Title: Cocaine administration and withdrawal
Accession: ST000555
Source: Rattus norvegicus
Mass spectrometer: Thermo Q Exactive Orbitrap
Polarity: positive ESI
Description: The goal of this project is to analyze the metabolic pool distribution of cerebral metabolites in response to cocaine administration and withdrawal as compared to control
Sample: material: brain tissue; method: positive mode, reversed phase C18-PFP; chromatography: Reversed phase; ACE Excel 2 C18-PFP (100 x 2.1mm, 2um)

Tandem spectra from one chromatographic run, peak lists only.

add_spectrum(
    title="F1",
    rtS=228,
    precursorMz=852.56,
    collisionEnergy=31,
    x=np.array([631.67, 729.30, 730.10, 756.19, 779.52, 780.19, 782.98, 785.95, 789.17, 790.13, 808.56, 811.69, 834.51, 839.91]),
    rel_int=np.array([19, 14, 13, 51, 29, 19, 13, 13, 100, 10, 11, 14, 42, 11])
)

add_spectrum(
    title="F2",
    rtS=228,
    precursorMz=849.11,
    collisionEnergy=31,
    x=np.array([562.16, 579.16, 633.16, 641.96, 642.68, 689.24, 690.21, 698.49, 699.12, 707.23, 708.32, 767.38, 836.77, 837.58]),
    rel_int=np.array([34, 52, 73, 64, 50, 54, 90, 95, 100, 99, 36, 66, 34, 43])
)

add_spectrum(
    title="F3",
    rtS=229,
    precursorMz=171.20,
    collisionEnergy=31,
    x=np.array([72.11, 89.07]),
    rel_int=np.array([11, 100])
)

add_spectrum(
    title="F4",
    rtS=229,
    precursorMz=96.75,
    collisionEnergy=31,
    x=np.array([55.22, 56.10, 67.26, 69.11, 78.88]),
    rel_int=np.array([25, 4, 23, 100, 10])
)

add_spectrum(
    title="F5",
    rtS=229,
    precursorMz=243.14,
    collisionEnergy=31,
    x=np.array([172.14, 173.20, 198.12, 199.32, 200.08, 201.19, 216.10, 225.35, 226.02, 243.12]),
    rel_int=np.array([100, 10, 79, 17, 66, 9, 16, 6, 28, 16])
)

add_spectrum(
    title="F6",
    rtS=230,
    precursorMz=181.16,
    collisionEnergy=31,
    x=np.array([133.17, 134.12, 135.14, 148.97]),
    rel_int=np.array([58, 100, 24, 12])
)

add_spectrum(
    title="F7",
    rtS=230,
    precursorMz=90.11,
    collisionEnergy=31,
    x=np.array([60.83, 61.90, 72.12]),
    rel_int=np.array([6, 49, 100])
)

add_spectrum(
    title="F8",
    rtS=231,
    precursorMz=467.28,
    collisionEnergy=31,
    x=np.array([229.61, 251.61, 273.46, 295.50, 317.46, 414.76, 436.75, 450.22, 458.73]),
    rel_int=np.array([5, 9, 8, 7, 6, 4, 6, 100, 27])
)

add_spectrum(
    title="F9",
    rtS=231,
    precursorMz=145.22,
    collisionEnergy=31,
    x=np.array([85.10, 86.16, 103.07, 127.05]),
    rel_int=np.array([100, 5, 5, 46])
)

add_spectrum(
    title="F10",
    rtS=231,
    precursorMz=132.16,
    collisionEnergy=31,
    x=np.array([86.10]),
    rel_int=np.array([100])
)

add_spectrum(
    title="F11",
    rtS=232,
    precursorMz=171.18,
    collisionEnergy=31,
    x=np.array([72.09, 89.06, 124.10, 125.07, 153.10]),
    rel_int=np.array([11, 100, 5, 10, 11])
)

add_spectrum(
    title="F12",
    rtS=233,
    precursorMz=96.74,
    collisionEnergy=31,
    x=np.array([55.22, 68.04, 69.20, 78.47, 79.22, 91.94]),
    rel_int=np.array([19, 12, 100, 27, 45, 11])
)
